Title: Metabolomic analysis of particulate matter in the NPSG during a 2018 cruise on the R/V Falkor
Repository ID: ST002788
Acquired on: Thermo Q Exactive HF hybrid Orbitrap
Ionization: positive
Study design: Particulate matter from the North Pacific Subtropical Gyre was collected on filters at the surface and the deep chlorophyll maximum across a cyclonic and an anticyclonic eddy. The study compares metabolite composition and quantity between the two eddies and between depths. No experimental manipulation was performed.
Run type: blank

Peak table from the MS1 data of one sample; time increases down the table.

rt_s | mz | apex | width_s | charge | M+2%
628 | 150.027 | 3.3e4 | 5 | - | -
629 | 314.001 | 2.4e5 | 207 | - | -
629 | 396.970 | 1.3e5 | 207 | - | -
629 | 171.065 | 1.3e5 | 101 | - | -
629 | 250.128 | 6.7e4 | 102 | - | -
629 | 439.995 | 5.9e4 | 47 | - | -
629 | 267.159 | 5.6e4 | 76 | - | -
629 | 500.949 | 5.2e4 | 119 | - | -
629 | 228.123 | 4.8e4 | 47 | - | -
629 | 244.154 | 4.7e4 | 41 | - | -
629 | 647.883 | 4.4e4 | 31 | - | -
629 | 98.069 | 4.3e4 | 15 | - | -
629 | 192.954 | 4.1e4 | 8 | - | -
629 | 254.999 | 4.1e4 | 20 | - | -
629 | 327.001 | 3.2e4 | 5 | - | -
630 | 157.979 | 1.2e5 | 211 | - | -
630 | 176.025 | 7.9e4 | 211 | - | -
630 | 95.049 | 7.2e4 | 43 | - | -
630 | 203.091 | 5.3e4 | 28 | - | -
630 | 163.133 | 4.8e4 | 47 | - | -
630 | 416.978 | 3.8e4 | 18 | - | -
630 | 350.017 | 3.6e4 | 25 | - | -
630 | 290.196 | 3.5e4 | 15 | - | -
631 | 334.186 | 1.3e5 | 397 | - | -
631 | 155.070 | 1.2e5 | 436 | - | -
631 | 329.964 | 7.0e4 | 72 | - | -
631 | 149.096 | 5.8e4 | 414 | - | -
631 | 149.060 | 4.7e4 | 37 | - | -
631 | 192.138 | 4.4e4 | 49 | - | -
631 | 229.107 | 4.4e4 | 19 | - | -
631 | 114.055 | 4.2e4 | 22 | - | -
631 | 256.263 | 4.0e4 | 23 | - | -
631 | 147.984 | 3.4e4 | 16 | - | -
631 | 149.132 | 3.4e4 | 7 | - | -
631 | 119.036 | 3.4e4 | 14 | - | -
631 | 183.994 | 3.3e4 | 4 | - | -
631 | 269.175 | 3.1e4 | 9 | - | -
632 | 146.092 | 9.8e4 | 11 | - | -
632 | 378.212 | 7.0e4 | 300 | - | -
632 | 247.167 | 4.8e4 | 17 | - | -
632 | 152.047 | 4.2e4 | 7 | - | -
632 | 284.295 | 4.1e4 | 10 | - | -
633 | 398.968 | 6.9e4 | 50 | - | -
633 | 220.118 | 4.5e4 | 19 | - | -
633 | 496.917 | 3.9e4 | 55 | - | -
633 | 408.223 | 3.2e4 | 16 | - | -
634 | 185.026 | 1.0e5 | 209 | - | -
634 | 143.055 | 9.0e4 | 216 | - | -
634 | 140.082 | 4.2e4 | 25 | - | -
634 | 217.107 | 8.1e4 | 155 | - | -
634 | 310.988 | 4.3e4 | 14 | - | -
634 | 199.181 | 3.8e4 | 36 | - | -
635 | 354.978 | 4.7e4 | 70 | - | -
635 | 147.117 | 3.8e4 | 13 | - | -
636 | 162.076 | 6.0e4 | 14 | - | -
636 | 113.096 | 3.5e4 | 9 | - | -
636 | 185.154 | 3.2e4 | 18 | - | -
637 | 190.956 | 1.4e5 | 209 | - | -
637 | 210.160 | 7.7e4 | 118 | - | -
637 | 649.882 | 3.7e4 | 19 | - | -
637 | 543.941 | 3.4e4 | 5 | - | -
637 | 410.970 | 3.3e4 | 9 | - | -
638 | 318.191 | 9.2e4 | 413 | - | -
638 | 128.071 | 5.4e4 | 230 | - | -
638 | 269.138 | 4.9e4 | 164 | - | -
638 | 370.991 | 3.8e4 | 8 | - | -
639 | 142.002 | 2.5e5 | 211 | - | -
639 | 328.978 | 5.9e4 | 130 | - | -
639 | 83.039 | 5.1e4 | 5 | - | -
639 | 392.287 | 4.6e4 | 19 | - | -
639 | 285.170 | 4.6e4 | 52 | - | -
639 | 309.991 | 4.4e4 | 29 | - | -
639 | 228.232 | 4.0e4 | 17 | - | -
639 | 85.065 | 4.0e4 | 21 | - | -
639 | 244.191 | 3.5e4 | 11 | - | -
639 | 394.243 | 3.4e4 | 14 | - | -
640 | 130.047 | 1.3e5 | 16 | - | -
640 | 133.101 | 4.5e4 | 37 | - | -
641 | 218.139 | 6.1e4 | 144 | - | -
641 | 245.139 | 3.4e4 | 21 | - | -
641 | 278.211 | 3.3e4 | 7 | - | -
641 | 390.212 | 3.3e4 | 8 | - | -
641 | 366.212 | 3.1e4 | 8 | - | -
642 | 142.054 | 2.5e5 | 216 | - | -
642 | 143.067 | 9.0e4 | 59 | - | -
642 | 139.087 | 3.4e4 | 5 | - | -
642 | 163.112 | 3.3e4 | 27 | - | -
643 | 116.107 | 1.0e5 | 170 | - | -
643 | 187.097 | 7.2e4 | 398 | - | -
643 | 308.170 | 7.1e4 | 220 | - | -
643 | 232.984 | 6.5e4 | 206 | - | -
643 | 186.112 | 5.8e4 | 192 | - | -
643 | 113.096 | 3.1e4 | 6 | - | -
644 | 128.082 | 3.7e4 | 9 | - | -
644 | 226.021 | 2.5e5 | 209 | - | -
644 | 190.107 | 1.2e5 | 269 | - | -
644 | 185.081 | 9.1e4 | 141 | - | -
644 | 106.038 | 4.8e4 | 215 | - | -
644 | 184.105 | 3.2e4 | 7 | - | -
645 | 377.146 | 7.0e4 | 12 | - | -
